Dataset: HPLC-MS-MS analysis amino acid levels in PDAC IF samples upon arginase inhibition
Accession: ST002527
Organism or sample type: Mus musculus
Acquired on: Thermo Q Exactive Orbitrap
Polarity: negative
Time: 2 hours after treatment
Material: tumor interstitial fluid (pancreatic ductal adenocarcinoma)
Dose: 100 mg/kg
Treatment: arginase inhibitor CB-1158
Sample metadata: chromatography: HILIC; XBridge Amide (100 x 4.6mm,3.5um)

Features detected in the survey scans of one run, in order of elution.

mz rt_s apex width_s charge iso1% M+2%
271.960 365 1.8e5 16 - - -
174.056 365 1.3e5 12 - - -
295.192 365 1.2e5 14 - - -
285.111 365 8.0e4 10 - - -
60.020 365 5.5e4 14 - - -
115.015 365 4.0e4 9 - - -
174.907 365 4.0e4 12 - - -
176.905 365 3.9e4 12 - - -
176.896 365 3.6e4 16 - - -
146.046 365 3.4e4 9 - - -
102.031 365 3.3e4 7 - - -
253.950 365 3.1e4 7 - - -
285.957 365 3.1e4 10 - - -
141.079 365 2.7e4 9 - - -
141.062 365 2.6e4 19 - - -
307.192 365 2.6e4 7 - - -
242.117 367 7.4e4 13 - - -
156.984 367 5.1e4 56 - - -
467.302 368 8.8e5 9 1 30 -
127.040 368 1.6e5 20 - - -
443.258 368 1.5e5 7 - - -
112.999 368 7.3e4 14 - - -
122.073 368 2.4e4 7 - - -
206.082 370 7.1e5 7 1 12 -
202.109 370 6.2e5 7 - - -
283.192 370 4.8e5 7 1 17 -
261.044 370 4.1e5 6 - - -
136.892 370 3.4e5 6 - - -
165.019 370 2.0e5 7 - - -
143.071 370 1.8e5 33 - - -
216.110 370 1.4e5 7 - - -
178.816 370 1.4e5 22 - - -
135.895 370 1.1e5 7 - - -
128.018 370 6.4e4 10 - - -
214.145 370 5.9e4 9 - - -
96.970 370 5.8e4 10 - - -
181.087 370 4.6e4 7 - - -
120.017 370 4.5e4 13 - - -
238.072 370 3.8e4 6 - - -
85.066 370 3.3e4 6 - - -
83.051 370 2.9e4 12 - - -
142.041 370 2.5e4 7 - - -
179.038 371 6.4e5 86 1 7 -
405.206 371 4.0e5 7 - - -
165.056 371 3.0e5 13 - - -
281.176 371 2.6e5 9 - - -
132.868 371 1.8e5 32 - - -
407.202 371 1.4e5 6 - - -
290.063 371 1.4e5 9 - - -
487.148 371 1.3e5 9 - - -
157.051 371 1.1e5 17 - - -
271.191 371 9.6e4 7 - - -
293.176 371 8.7e4 10 - - -
163.019 371 7.2e4 8 - - -
184.062 371 7.2e4 9 - - -
169.087 371 6.6e4 16 - - -
298.070 371 6.3e4 7 - - -
89.022 371 6.1e4 30 - - -
311.186 371 5.9e4 8 - - -
242.007 371 5.9e4 14 - - -
203.129 371 5.3e4 10 - - -
89.044 371 4.8e4 94 - - -
376.125 371 4.4e4 6 - - -
121.039 371 4.3e4 51 - - -
201.077 371 3.5e4 9 - - -
89.038 371 3.0e4 48 - - -
162.077 371 2.9e4 16 - - -
199.098 371 2.8e4 11 - - -
185.046 371 2.5e4 7 - - -
245.093 373 1.4e5 9 - - -
380.099 373 5.8e4 9 - - -
276.106 373 5.8e4 10 - - -
129.030 373 5.4e4 10 - - -
249.186 373 5.4e4 8 - - -
243.028 373 3.8e4 16 - - -
170.083 373 3.4e4 9 - - -
141.025 373 3.3e4 17 - - -
187.061 373 3.1e4 16 - - -
391.978 373 2.9e4 7 - - -
100.004 374 3.9e5 17 - - -
174.041 374 1.3e5 16 - - -
192.067 374 1.2e5 11 - - -
313.120 374 1.1e5 10 - - -
274.021 374 8.5e4 11 - - -
163.040 374 6.9e4 11 - - -
210.018 374 6.7e4 16 - - -
164.003 374 4.9e4 9 - - -
319.068 374 4.5e4 8 - - -
267.160 374 4.3e4 10 - - -
385.000 374 4.3e4 10 - - -
219.015 375 3.4e5 16 - - -
208.935 375 2.9e5 19 - - -
135.971 375 2.4e5 36 - - -
112.986 375 2.3e5 80 - - -
183.007 375 1.8e5 10 1 17 34
225.029 375 1.5e5 10 - - -
383.003 375 1.3e5 20 - - -
175.002 375 1.2e5 19 - - -
180.034 375 9.2e4 9 - - -
241.031 375 8.2e4 17 - - -
241.012 375 7.1e4 10 - - -
328.061 375 7.0e4 7 - - -
146.986 375 6.0e4 17 - - -
257.042 375 6.0e4 11 - - -
209.020 375 4.7e4 14 - - -
203.104 375 4.6e4 7 - - -
252.979 375 3.3e4 7 - - -
300.922 375 3.1e4 14 - - -
212.015 375 2.7e4 7 - - -
83.025 377 7.4e5 14 - - -
208.002 377 5.9e5 11 1 11 30
173.005 377 2.8e5 13 - - -
269.176 377 1.5e5 13 - - -
103.004 377 1.0e5 11 - - -
277.020 377 9.7e4 10 - - -
250.982 377 8.9e4 13 - - -
184.098 377 8.8e4 9 - - -
208.904 377 8.8e4 20 - - -
323.045 377 8.2e4 7 - - -
169.028 377 7.8e4 6 - - -
209.002 377 6.7e4 27 - - -
173.082 377 6.5e4 16 - - -
255.091 377 6.5e4 9 - - -
227.025 377 5.2e4 6 - - -
161.009 377 5.1e4 13 - - -
182.023 377 4.9e4 10 - - -
173.046 377 4.9e4 40 - - -
253.145 377 4.3e4 7 - - -
209.934 377 3.6e4 13 - - -
159.030 377 3.4e4 10 - - -
72.993 378 6.1e5 14 - - -
149.028 378 3.6e5 9 - - -
154.045 378 3.1e5 9 - - -
71.050 378 2.7e5 9 - - -
407.281 378 2.5e5 9 1 33 -
144.030 378 9.8e4 20 - - -
346.115 378 8.5e4 14 - - -
132.955 378 5.1e4 20 - - -
232.046 378 4.7e4 19 - - -
193.072 378 4.1e4 7 - - -
188.020 378 3.9e4 17 - - -
172.098 380 7.1e5 9 1 10 -
305.088 380 3.7e5 10 1 11 -
122.976 380 3.7e5 14 - - -
172.958 380 3.3e5 10 - - -
261.134 380 3.0e5 9 - - -
125.900 380 2.2e5 36 - - -
208.978 380 2.2e5 24 - - -
159.066 380 1.4e5 11 - - -
210.932 380 1.2e5 19 - - -
84.009 380 9.8e4 29 - - -
232.925 380 8.5e4 9 - - -
138.094 380 8.1e4 50 - - -
209.095 380 6.5e4 23 - - -
336.971 380 6.2e4 9 - - -
196.995 380 6.2e4 11 - - -
99.045 380 6.1e4 9 - - -
210.975 380 6.0e4 26 - - -
232.979 380 5.5e4 9 - - -
352.945 380 5.3e4 10 - - -
202.987 380 5.2e4 48 - - -
286.912 380 5.1e4 11 - - -
191.115 380 4.7e4 6 - - -
160.044 380 4.1e4 6 - - -
378.242 380 4.0e4 7 - - -
126.020 380 3.3e4 39 - - -
173.958 380 2.8e4 6 - - -
123.902 381 6.0e5 36 - - -
90.019 381 5.6e5 7 - - -
125.025 381 5.5e5 9 - - -
161.082 381 3.7e5 9 - - -
172.025 381 1.5e5 26 - - -
293.054 381 1.2e5 7 - - -
377.114 381 1.1e5 6 - - -
260.041 381 8.8e4 7 - - -
210.973 381 8.5e4 19 - - -
257.078 381 8.1e4 6 - - -
144.968 381 7.8e4 10 - - -
189.004 381 6.4e4 29 - - -
130.033 381 6.3e4 10 - - -
154.015 381 6.3e4 26 - - -
171.875 381 5.6e4 30 - - -
92.975 381 4.9e4 9 - - -
94.991 381 3.7e4 26 - - -
210.870 381 2.4e4 9 - - -
309.083 383 9.4e5 9 1 12 -
203.093 383 2.8e5 9 - - -
352.068 383 2.2e5 9 - - -
257.176 383 1.8e5 11 - - -
308.099 383 1.7e5 10 - - -
174.023 383 1.4e5 9 - - -
323.099 383 1.2e5 7 - - -
348.040 383 1.2e5 22 - - -
370.078 383 1.2e5 7 - - -
116.935 383 9.4e4 29 - - -
218.031 383 7.5e4 13 - - -
299.041 383 7.5e4 7 - - -
266.992 383 7.0e4 6 - - -
160.941 383 6.0e4 10 - - -
352.047 383 5.5e4 20 - - -
140.983 383 4.8e4 13 - - -
335.098 383 4.3e4 9 - - -
211.065 383 2.7e4 14 - - -
124.988 384 4.7e5 21 - - -
281.051 384 2.5e5 21 - - -
264.035 384 2.2e5 10 - - -
114.936 384 1.8e5 30 - - -
282.046 384 1.6e5 7 - - -
87.045 384 1.4e5 17 - - -
169.878 384 1.4e5 31 - - -
115.077 384 1.2e5 7 - - -
169.012 384 1.2e5 13 - - -
199.012 384 9.5e4 19 - - -
226.902 384 9.3e4 10 - - -
184.986 384 9.2e4 17 - - -
229.003 384 9.0e4 24 - - -
177.023 384 8.1e4 9 - - -
288.036 384 7.6e4 10 - - -
188.093 384 6.0e4 9 - - -
112.004 384 6.0e4 17 - - -
218.999 384 3.6e4 22 - - -
145.087 385 1.5e5 19 - - -
156.030 385 1.3e5 27 - - -
127.897 385 1.1e5 33 - - -
156.998 385 9.9e4 30 - - -
226.871 385 9.2e4 21 - - -
226.958 385 6.7e4 16 - - -
317.052 385 6.7e4 13 - - -
353.110 385 5.6e4 6 - - -
91.051 385 5.5e4 55 - - -
197.032 385 5.2e4 13 - - -
208.951 385 5.0e4 29 - - -
227.033 385 4.5e4 37 - - -
180.088 385 4.3e4 46 - - -
102.028 385 3.8e4 38 - - -
227.355 385 3.4e4 11 - - -
228.866 385 2.8e4 6 - - -
200.020 387 4.9e5 17 - - -
235.997 387 3.1e5 13 - - -
196.986 387 3.0e5 11 - - -
227.089 387 1.0e5 16 - - -
118.015 387 8.2e4 17 - - -
141.012 387 7.3e4 40 - - -
244.998 387 5.8e4 11 - - -
246.942 387 5.4e4 10 - - -
330.999 387 4.9e4 10 - - -
365.037 388 9.0e5 10 1 15 -
364.053 388 6.8e5 13 1 10 -
102.020 388 6.5e5 17 - - -
234.034 388 5.1e5 14 - - -
83.014 388 4.8e5 16 - - -
383.047 388 4.8e5 10 1 12 -
100.012 388 2.9e5 16 - - -
251.041 388 2.8e5 13 - - -
382.063 388 2.6e5 11 - - -
227.006 388 2.6e5 16 - - -
270.986 388 2.0e5 13 - - -
175.025 388 1.4e5 19 - - -
237.994 388 1.2e5 13 - - -
245.007 388 1.0e5 14 - - -
305.013 388 1.0e5 11 - - -
127.004 388 8.6e4 17 - - -
229.005 388 6.9e4 7 - - -
381.079 388 6.8e4 13 - - -
94.030 388 6.4e4 21 - - -
99.005 388 5.7e4 10 - - -
193.072 388 4.8e4 7 - - -
143.061 388 4.7e4 21 - - -
272.039 388 4.0e4 7 - - -
146.018 388 4.0e4 10 - - -
173.093 388 3.7e4 19 - - -
156.005 388 3.4e4 89 - - -
250.057 390 1.8e5 13 - - -
130.015 390 1.6e5 19 - - -
255.012 390 1.6e5 13 - - -
253.031 390 1.4e5 20 - - -
234.976 390 1.4e5 59 - - -
181.012 390 1.2e5 10 - - -
382.082 390 8.7e4 9 - - -
364.070 390 8.7e4 12 - - -
172.942 390 7.5e4 11 - - -
158.119 390 7.4e4 7 - - -
352.990 390 6.1e4 13 - - -
288.013 390 5.5e4 9 - - -
368.964 390 5.3e4 11 - - -
208.062 390 5.1e4 7 - - -
101.013 390 4.8e4 16 - - -
221.030 390 4.5e4 17 - - -
89.037 390 3.7e4 10 - - -
230.968 390 3.5e4 10 - - -
67.019 390 3.4e4 10 - - -
228.018 390 2.8e4 16 - - -
393.278 391 7.4e5 6 1 20 32
126.905 391 5.0e5 6 - - -
190.054 391 4.6e5 10 - - -
137.025 391 2.2e5 11 - - -
204.101 391 1.8e5 9 - - -
181.051 391 1.4e5 11 - - -
250.003 391 1.3e5 9 - - -
207.051 391 1.3e5 29 - - -
287.002 391 8.3e4 20 - - -
148.062 391 6.9e4 14 - - -
473.218 391 6.6e4 14 - - -
228.016 391 6.1e4 16 - - -
255.160 391 5.3e4 14 - - -
92.048 391 5.2e4 65 - - -
336.971 391 5.1e4 13 - - -
396.984 391 4.7e4 34 - - -
159.993 391 4.3e4 40 - - -
273.024 391 4.0e4 11 - - -
321.083 391 3.7e4 11 - - -
352.945 391 3.3e4 13 - - -
157.063 391 3.2e4 20 - - -
151.061 393 6.2e5 11 1 6 -
191.073 393 4.2e4 7 - - -
143.992 393 3.6e4 20 - - -
157.044 393 3.5e4 17 - - -
165.092 393 3.4e4 16 - - -
201.113 394 1.5e5 9 - - -
366.051 394 1.1e5 17 - - -
94.981 394 1.1e5 14 - - -
113.036 394 1.0e5 26 - - -
262.057 394 9.5e4 10 - - -
202.072 394 7.6e4 10 - - -
60.020 394 5.8e4 19 - - -
148.044 394 5.5e4 48 - - -
374.993 394 5.3e4 30 - - -
412.958 394 4.6e4 26 - - -
95.025 394 4.5e4 22 - - -
320.997 394 4.0e4 13 - - -
199.059 394 3.3e4 7 - - -
140.998 394 3.0e4 11 - - -
201.026 395 7.0e5 39 1 11 16
177.041 395 3.0e5 24 - - -
245.030 395 2.7e5 10 - - -
314.980 395 2.1e5 34 - - -
299.007 395 2.0e5 33 - - -
223.020 395 1.8e5 19 - - -
167.878 395 1.6e5 30 - - -
238.994 395 1.5e5 17 - - -
176.039 395 1.4e5 17 - - -
267.109 395 1.4e5 10 - - -
235.974 395 1.1e5 42 - - -
238.049 395 1.1e5 7 - - -
254.968 395 1.0e5 37 - - -
220.996 395 9.6e4 49 - - -
141.022 395 8.1e4 36 - - -
280.068 395 7.8e4 23 - - -
171.028 395 6.6e4 20 - - -
370.058 395 5.8e4 17 - - -
187.002 395 5.0e4 19 - - -
283.029 395 4.5e4 16 - - -
140.955 395 4.2e4 33 - - -
142.953 395 4.1e4 22 - - -
124.002 395 3.5e4 21 - - -
417.026 395 3.2e4 19 - - -
206.067 395 3.2e4 14 - - -
180.042 395 3.2e4 10 - - -
245.013 397 3.7e5 9 - - -
134.047 397 3.2e5 14 1 17 -
326.111 397 2.9e5 10 - - -
127.001 397 1.9e5 20 - - -
124.040 397 1.7e5 75 - - -
311.053 397 1.5e5 9 - - -
195.087 397 1.5e5 16 - - -
122.086 397 1.1e5 85 - - -
329.063 397 7.5e4 9 - - -
304.063 397 7.4e4 7 - - -
359.031 397 5.7e4 9 - - -
174.993 397 5.4e4 20 - - -
159.030 397 5.2e4 23 - - -
141.025 397 5.2e4 19 - - -
236.971 397 4.9e4 39 - - -
135.066 397 4.2e4 10 - - -
138.988 397 4.2e4 14 - - -
139.051 397 4.0e4 23 - - -
120.017 397 3.5e4 17 - - -
119.073 397 2.6e4 17 - - -
146.028 398 2.2e5 11 - - -
302.066 398 2.0e5 10 - - -
147.066 398 9.8e4 20 - - -
320.045 398 8.0e4 7 - - -
93.046 398 7.8e4 6 - - -
266.089 398 6.3e4 9 - - -
309.047 398 6.3e4 7 - - -
338.055 398 5.9e4 9 - - -
182.046 398 5.3e4 16 - - -
92.026 398 5.1e4 17 - - -
295.067 400 4.4e5 6 - - -
303.084 400 4.2e5 9 1 11 -
277.057 400 3.8e5 6 - - -
233.008 400 3.0e5 7 - - -
138.056 400 2.8e5 10 - - -
217.034 400 2.5e5 9 - - -
208.964 400 1.6e5 9 - - -
196.029 400 1.4e5 11 - - -
306.058 400 1.3e5 9 - - -
309.026 400 1.1e5 6 - - -
315.011 400 6.8e4 6 - - -
293.020 400 5.9e4 6 - - -
